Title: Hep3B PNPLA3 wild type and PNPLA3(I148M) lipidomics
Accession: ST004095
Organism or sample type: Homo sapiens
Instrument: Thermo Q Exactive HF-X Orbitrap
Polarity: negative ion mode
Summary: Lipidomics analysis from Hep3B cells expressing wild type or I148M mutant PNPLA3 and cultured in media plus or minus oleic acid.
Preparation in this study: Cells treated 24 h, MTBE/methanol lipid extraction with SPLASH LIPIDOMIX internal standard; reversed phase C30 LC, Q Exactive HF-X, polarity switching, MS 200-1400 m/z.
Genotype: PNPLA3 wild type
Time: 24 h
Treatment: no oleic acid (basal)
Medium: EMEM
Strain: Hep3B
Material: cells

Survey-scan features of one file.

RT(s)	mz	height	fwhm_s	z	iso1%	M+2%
756	798.961	4.4e5	10	-	-	-
756	812.280	4.0e5	12	-	-	-
757	804.577	3.1e8	14	1	48	14
757	1564.152	1.0e7	10	1	93	45
757	766.540	5.1e6	16	1	53	-
757	872.563	5.0e6	18	1	49	-
757	745.558	3.1e6	14	1	24	-
757	794.549	8.7e5	12	1	40	34
757	201.149	5.5e5	12	-	-	-
758	875.567	6.9e5	8	1	61	-
758	201.143	5.5e5	14	-	-	-
758	806.000	4.5e5	6	-	-	-
758	858.528	4.4e5	10	1	65	-
758	790.540	3.7e7	8	1	49	15
758	1550.117	1.7e6	7	1	92	55
759	1632.140	5.2e5	13	-	-	-
759	935.538	4.3e5	15	-	-	-
759	804.715	4.0e5	18	-	-	-
760	772.596	8.2e5	7	1	65	-
760	874.572	6.1e5	17	-	-	-
761	1590.168	2.3e6	14	1	109	51
761	690.508	1.9e6	8	1	44	13
761	770.571	1.0e6	18	-	-	-
762	832.598	7.7e6	19	1	20	5
762	937.613	6.0e5	7	1	51	59
762	754.541	5.0e5	20	1	53	-
762	890.580	4.0e5	17	-	-	-
764	804.157	5.6e5	8	-	-	-
764	899.582	5.3e5	22	1	41	-
764	830.592	5.0e7	19	1	51	-
764	838.560	1.8e6	12	1	53	17
767	818.571	1.4e6	10	1	55	17
767	813.548	5.7e5	13	-	-	-
768	863.566	4.6e6	10	1	51	17
768	1476.100	1.7e6	10	1	85	41
768	898.581	1.1e6	17	-	-	-
769	716.524	6.7e7	10	1	44	11
769	748.529	5.6e5	8	-	-	-
769	771.573	4.4e5	19	-	-	-
770	801.614	1.6e6	12	1	55	16
770	784.512	1.5e6	9	1	44	17
771	1502.116	1.4e6	11	1	90	45
771	792.580	7.8e5	4	1	43	-
771	1460.070	5.6e5	9	1	100	62
771	1096.858	5.1e5	6	1	37	-
772	1529.131	4.3e5	13	1	57	-
773	742.540	6.0e7	10	1	46	13
773	880.607	1.9e6	24	1	51	-
773	810.527	1.6e6	10	1	47	-
773	901.581	1.2e6	6	1	59	19
773	1486.081	4.4e5	8	1	61	52
776	854.592	1.3e7	13	1	50	-
776	248.960	4.5e5	11	-	-	-
778	1173.290	4.9e6	9	1	112	-
778	223.028	2.5e6	9	-	-	-
778	239.059	1.9e6	9	-	-	-
778	313.078	8.4e5	8	1	26	19
778	224.027	4.0e5	6	-	-	-
778	1510.084	6.0e5	5	1	89	43
779	1095.852	7.8e5	9	1	66	37
779	1484.069	5.5e5	6	1	73	-
780	1027.866	4.5e6	8	1	71	29
781	1526.116	1.3e6	10	1	87	51
781	1552.132	6.4e5	13	1	102	52
781	1576.130	5.0e5	10	1	103	-
782	749.534	1.9e6	7	1	40	21
782	896.497	1.0e6	9	1	51	-
782	581.526	8.1e5	18	-	-	-
782	726.646	4.9e5	16	-	-	-
782	880.529	4.7e5	9	1	46	-
783	766.540	3.0e8	8	1	49	14
783	1534.085	8.5e6	6	1	98	50
783	834.527	6.3e6	10	1	50	14
783	889.582	2.0e6	9	1	58	15
783	1007.899	1.2e6	8	1	83	35
783	729.616	1.1e6	31	1	54	16
783	760.395	9.1e5	8	-	-	-
783	772.759	8.9e5	9	-	-	-
783	1556.072	7.2e5	9	1	108	57
783	214.365	5.4e5	8	-	-	-
783	773.774	5.0e5	9	-	-	-
784	761.387	4.1e5	8	-	-	-
785	788.545	7.0e6	15	1	47	-
785	775.550	3.1e6	11	1	59	15
785	596.526	7.1e5	7	1	43	-
785	1561.104	4.1e5	11	1	53	-
785	913.581	3.9e5	5	1	51	-
786	584.526	6.4e5	6	1	32	-
787	902.515	4.4e5	14	1	61	-
788	792.553	1.2e7	9	1	52	17
790	826.561	4.1e5	16	1	43	-
791	777.611	6.4e5	12	1	43	12
794	898.580	7.9e5	20	1	48	19
796	863.566	6.4e5	7	-	-	-
797	742.540	3.8e7	8	1	47	12
797	810.527	2.0e6	10	1	50	-
797	730.540	9.0e5	12	-	-	-
797	814.560	4.9e5	22	1	50	-
797	878.514	4.2e5	10	1	50	-
799	1480.889	5.0e5	6	1	89	42
803	889.582	6.3e6	7	1	53	16
804	813.598	1.7e6	19	1	49	-
804	1277.810	1.5e6	7	1	76	32
804	797.603	9.1e5	20	1	51	-
804	793.630	6.8e5	17	1	55	-
805	754.540	1.9e6	7	1	44	-
805	774.545	1.6e6	7	-	-	-
810	780.556	9.7e5	8	1	50	12
811	789.614	6.5e5	14	1	47	-
813	792.579	1.2e6	13	1	47	-
814	1124.731	6.9e5	8	1	66	24
818	915.598	5.1e5	6	1	60	16
819	756.555	1.8e6	11	1	47	14
820	792.555	2.9e6	7	1	48	-
820	844.608	2.1e6	18	1	52	15
821	882.623	7.8e5	20	1	53	18
821	700.529	4.1e5	9	1	45	-
822	768.556	1.5e7	7	1	49	13
822	818.593	5.2e6	24	1	49	15
822	856.608	3.5e6	19	1	53	16
822	836.543	9.2e5	8	1	50	-
822	1176.763	4.4e5	6	1	63	27
823	730.540	4.5e6	10	1	43	11
829	1261.815	7.0e5	6	1	70	29
830	750.545	2.1e6	7	1	51	15
833	780.556	2.3e6	7	1	45	16
834	1247.309	1.7e6	8	1	116	-
834	1315.296	1.3e6	8	1	117	-
834	223.028	8.1e5	8	-	-	-
834	1150.747	6.7e5	7	1	68	26
834	239.059	5.0e5	8	-	-	-
834	1438.879	4.8e5	7	1	85	37
835	678.529	2.8e6	8	1	43	11
835	313.079	4.1e5	8	1	21	12
836	610.542	4.3e6	6	1	41	9
836	600.513	4.0e5	5	1	31	26
840	248.960	4.3e6	62	1	5	-
841	1235.799	1.6e6	6	1	74	29
841	790.597	5.9e5	27	-	-	-
844	226.978	4.6e5	27	1	5	-
848	794.571	5.3e6	7	1	50	14
851	891.597	5.8e5	7	1	57	16
852	768.556	1.3e7	7	1	49	-
852	836.543	9.2e5	7	1	46	-
854	829.645	2.8e6	13	1	53	-
854	704.545	1.3e6	6	1	45	10
856	636.558	1.5e6	6	1	46	12
857	756.555	8.4e5	7	1	49	13
859	803.629	6.1e6	20	1	49	14
859	871.616	4.6e5	16	1	48	19
860	818.571	4.5e5	6	1	55	-
861	820.587	3.5e6	7	1	49	-
863	718.540	1.9e6	8	1	44	13
863	800.627	1.2e6	7	1	50	16
863	874.579	5.6e5	16	1	50	16
863	926.611	4.3e5	12	1	50	21
864	806.592	9.7e6	14	1	48	13
864	770.571	7.8e6	10	1	46	14
864	858.623	6.8e6	16	1	53	16
864	838.559	4.8e5	11	1	42	-
865	888.624	5.0e5	8	1	59	-
865	923.648	4.6e5	16	1	61	27
866	855.660	7.4e6	13	1	57	16
869	744.556	4.3e7	8	1	46	12
869	832.608	2.8e7	21	1	51	15
869	880.530	4.0e5	10	1	47	22
869	874.514	3.9e5	8	1	45	-
870	812.543	2.2e6	10	1	49	13
870	1532.163	4.6e5	7	1	97	44
870	852.658	4.4e5	8	1	60	22
871	609.558	1.1e6	19	1	48	12
871	917.615	5.0e5	7	1	50	14
871	776.561	4.7e5	6	1	51	-
872	820.587	3.4e6	8	1	54	17
872	900.595	1.7e6	24	1	55	15
872	1381.857	9.7e5	7	1	84	38
872	793.630	6.0e5	28	1	53	-
872	798.606	4.5e5	45	1	40	-
873	813.598	1.4e6	44	1	57	13
873	782.571	7.7e5	8	1	49	16
875	1194.773	9.9e5	7	1	70	30
880	677.545	8.2e5	19	1	40	11
883	829.645	5.4e6	15	1	52	15
883	794.571	4.8e6	8	1	48	20
883	826.642	8.0e5	7	1	49	15
883	897.632	4.5e5	15	1	50	18
886	1321.328	1.4e6	7	1	130	-
886	1355.842	8.8e5	7	1	81	31
886	239.059	4.6e5	8	-	-	-
888	1389.315	1.2e6	7	1	129	-
888	223.028	6.9e5	8	-	-	-
888	1249.815	4.8e5	7	1	72	31
898	1178.779	3.1e6	7	1	70	27
902	816.576	4.3e5	17	-	-	-
903	770.571	2.4e6	8	1	51	15
903	1482.905	6.1e5	6	1	84	38
904	843.661	2.5e6	16	1	52	16
906	802.577	6.7e5	8	1	54	-
908	1279.826	1.8e6	7	1	77	35
909	293.176	5.1e5	12	1	20	-
909	613.505	4.0e5	6	1	45	11
910	467.447	4.5e5	13	1	34	5
911	248.960	1.3e7	14	1	5	1
911	1152.763	2.7e6	6	1	67	27
911	639.521	1.1e6	6	1	46	10
912	745.611	1.9e6	11	-	-	-
912	665.537	9.5e5	5	1	43	10
912	384.935	5.9e5	14	1	8	-
912	481.463	5.1e5	11	1	33	6
918	796.587	6.6e5	8	-	-	-
919	822.603	5.0e5	8	1	56	17
921	870.669	1.0e6	6	1	53	17
923	817.645	1.3e6	20	1	51	-
924	1466.910	6.4e5	7	1	87	41
929	778.576	1.6e6	7	1	49	15
929	1178.779	9.4e5	6	1	72	33
929	990.711	4.9e5	7	1	67	21
930	1263.831	2.2e6	6	1	73	31
930	732.577	1.8e6	7	1	46	11
931	664.589	1.6e6	6	1	42	10
932	890.640	5.6e5	6	1	52	38
933	1463.334	1.0e6	6	1	135	-
933	1395.347	7.3e5	6	1	119	-
936	638.573	2.4e6	6	1	43	10
936	706.561	1.9e6	6	1	45	10
939	843.661	1.8e6	14	1	56	18
940	707.596	5.3e5	5	1	40	16
941	758.592	9.2e6	6	1	50	12
941	680.576	6.5e5	5	1	48	35
942	690.605	1.1e7	6	1	46	13
942	644.599	5.7e5	5	1	48	11
943	854.673	5.8e6	6	1	53	16
943	922.661	1.1e6	6	1	56	19
944	808.668	3.9e5	6	1	52	18
945	638.573	2.7e6	6	1	45	11
945	706.561	2.3e6	6	1	43	11
945	713.621	1.1e6	10	1	51	14
945	781.608	8.3e5	12	1	51	13
945	725.642	7.1e5	24	1	48	-
946	797.603	1.1e6	49	-	-	-
947	857.676	3.1e7	14	1	55	16
947	925.663	2.6e6	14	1	54	18
947	813.598	2.0e6	25	1	51	14
947	993.651	6.7e5	16	1	53	19
948	797.656	1.1e6	14	1	56	16
948	793.629	9.0e5	26	1	52	16
949	798.605	1.0e6	27	1	42	-
950	772.587	2.6e6	8	1	52	15
953	1166.779	9.4e5	7	1	68	28
953	846.601	4.5e5	6	1	66	-
954	664.589	7.1e6	5	1	45	11
954	732.577	5.4e6	5	1	43	11
954	654.560	4.0e5	5	1	34	29
955	828.658	6.6e6	6	1	52	16
955	896.645	1.4e6	6	1	53	16
955	782.652	4.3e5	6	1	71	-
958	848.617	1.3e6	7	1	54	16
961	831.661	1.4e7	18	1	52	15
962	899.648	1.3e6	18	1	52	17
962	771.637	5.7e5	18	1	48	18
962	886.655	4.3e5	23	1	57	-
963	860.639	8.3e5	28	1	57	-
966	705.577	5.2e5	12	1	39	11
969	678.605	2.5e6	5	1	47	12
969	746.589	2.0e6	6	1	51	13
969	1383.873	1.6e6	6	1	77	34
969	1537.353	8.9e5	5	1	146	-
969	1469.366	8.8e5	5	1	139	-
969	637.589	5.0e5	12	1	43	-
969	223.028	4.9e5	5	-	-	-
970	834.623	4.5e5	21	-	-	-
971	822.603	3.5e6	6	1	52	16
972	854.673	1.6e6	6	1	53	20
972	1196.789	8.4e5	5	1	63	23
972	922.661	4.0e5	5	1	49	19
980	925.664	9.2e5	15	1	56	26
980	746.616	4.7e5	19	1	31	-
981	857.676	9.9e6	14	1	54	26
981	652.589	1.0e6	9	1	44	10
981	720.577	9.2e5	9	1	46	12
988	1248.781	7.0e5	5	1	69	28
989	1180.795	4.6e6	5	1	73	29
990	871.692	5.7e5	19	-	-	-
991	692.620	4.8e5	5	1	55	11
992	842.674	1.8e6	7	1	52	15
993	678.605	2.0e6	5	1	45	13
993	746.590	6.6e5	5	1	53	20
998	1611.371	5.9e5	5	1	143	-
998	1544.385	5.1e5	5	1	113	100
1003	692.620	2.4e7	5	1	49	13
1003	760.608	1.5e7	5	1	48	12
1003	682.592	1.7e6	5	1	49	39
1003	646.614	1.3e6	5	1	47	9
1003	709.611	1.1e6	5	1	48	14
1003	676.625	4.7e5	5	1	49	11
1004	806.602	8.8e5	8	1	60	20
1004	1018.742	6.8e5	6	1	73	29
1006	845.676	4.8e6	16	1	52	15
1006	913.664	4.9e5	15	1	57	19
1007	1011.872	5.9e5	7	1	76	31
1007	1079.859	4.9e5	6	1	66	25
1007	872.684	1.1e6	5	1	55	15
1011	882.705	8.2e5	6	1	62	17
1012	650.610	6.9e5	5	1	40	11
1012	718.598	4.2e5	6	1	57	-
1013	666.605	1.1e7	6	1	48	11
1013	734.593	7.6e6	6	1	48	11
1013	656.576	1.1e6	6	1	44	34
1013	683.595	7.3e5	6	1	44	-
1013	620.599	6.5e5	5	1	43	10
1013	780.582	4.9e5	6	1	58	18
1019	228.906	4.1e5	54	-	-	-
1023	874.634	5.3e5	6	1	55	-
1024	1685.391	5.2e5	5	1	157	-
1025	856.689	1.4e7	5	1	54	18
1025	924.677	3.1e6	4	1	53	19
1025	810.683	8.6e5	5	1	51	16
1025	873.678	4.9e5	4	1	46	17
1026	885.707	1.3e6	16	1	58	16
1028	692.620	1.6e7	5	1	47	13
1028	760.608	1.1e7	5	1	53	14
1028	682.592	1.4e6	5	1	44	35
1028	709.611	8.6e5	5	1	48	14
1028	646.614	8.2e5	5	1	53	12
1028	806.598	7.7e5	5	1	69	20
1029	384.935	4.0e5	50	1	7	-
1034	774.624	6.0e5	5	1	54	15
1035	706.636	8.1e5	5	1	42	12
1038	850.634	2.2e6	6	1	49	16
1039	927.679	2.0e6	15	1	61	19
1040	859.692	2.0e7	15	1	55	16
1040	1079.859	9.3e5	6	1	75	26
1040	799.668	7.6e5	14	-	-	-
1041	1011.872	1.4e6	6	1	65	23
1041	800.618	6.3e5	9	1	46	14
1041	995.666	5.6e5	15	-	-	-
1045	1760.410	7.6e5	4	1	118	102
1045	1759.409	4.0e5	5	-	-	-
1046	680.620	4.9e6	7	1	48	12
1046	748.608	2.9e6	7	1	50	12
1058	706.636	4.0e5	6	1	48	15
1061	720.652	1.7e6	6	1	51	14
1061	788.639	1.2e6	5	1	54	14
1073	678.641	1.2e6	5	1	47	12
1074	694.636	3.5e7	5	1	48	12
1074	762.624	1.5e7	5	1	49	14
1074	684.607	2.4e6	5	1	46	38
1074	648.630	1.7e6	5	1	47	12
1074	711.626	1.3e6	6	1	52	13
1074	808.614	1.1e6	6	1	70	21
1075	873.708	4.2e5	20	1	67	-
1076	884.720	1.3e6	5	1	52	19
1085	828.650	5.4e5	7	1	50	19
1093	1369.917	1.1e6	9	1	78	37
1099	1395.933	1.9e6	8	1	83	38
1100	708.652	8.5e5	5	1	55	16
1100	776.639	4.9e5	5	1	61	18
1105	1421.949	1.7e6	9	1	89	43
1113	1447.964	7.2e5	11	1	92	43
1116	680.657	8.1e5	5	1	48	15
1118	1371.933	9.5e5	10	1	83	39
1121	722.668	1.7e6	6	1	49	12
1121	790.655	6.6e5	6	1	50	15
1123	1397.948	3.0e6	8	1	83	39
1124	1419.930	4.7e5	9	1	92	-
1129	1423.964	3.4e6	9	1	87	44
1129	1445.946	6.2e5	9	1	82	-
1134	1449.980	1.8e6	10	1	89	45
1146	1399.964	1.4e6	11	1	86	40
1149	228.906	7.2e5	246	-	-	-
1150	1425.980	3.3e6	10	1	84	40
1150	1447.962	5.5e5	10	1	98	-
1155	1451.996	2.4e6	9	1	91	43
1155	527.467	4.2e5	98	1	45	-
1155	1473.977	4.0e5	11	1	99	-
1172	1401.979	4.1e5	12	1	92	39
1175	1427.995	8.5e5	14	1	80	41
1176	1454.010	6.3e5	12	1	88	40
1181	226.978	1.5e6	39	-	-	-
1181	271.016	8.5e5	13	1	6	-
1182	384.935	3.1e6	35	1	6	2
1182	316.948	9.4e5	10	1	7	-
1182	264.934	5.6e5	7	1	6	-
1182	310.931	4.4e5	8	-	-	-
1182	378.918	3.9e5	9	1	7	-
1182	452.923	3.9e5	13	1	10	-
1184	368.962	4.9e5	35	-	-	-
1196	1403.995	4.8e5	11	1	84	33
1210	520.910	2.1e6	34	-	-	-
1215	875.735	8.5e5	5	1	63	21
1216	849.719	5.0e5	5	1	63	21
1217	242.943	6.9e5	15	-	-	-
1219	264.934	6.8e5	13	1	6	-
1220	248.960	3.7e7	33	1	4	1
1220	232.986	4.7e5	37	-	-	-
1221	368.962	5.5e5	22	-	-	-
1227	452.923	4.4e5	23	1	10	-
1228	520.910	2.5e6	22	1	9	-
1228	329.033	4.1e5	25	-	-	-
1229	384.935	3.3e6	23	1	7	2
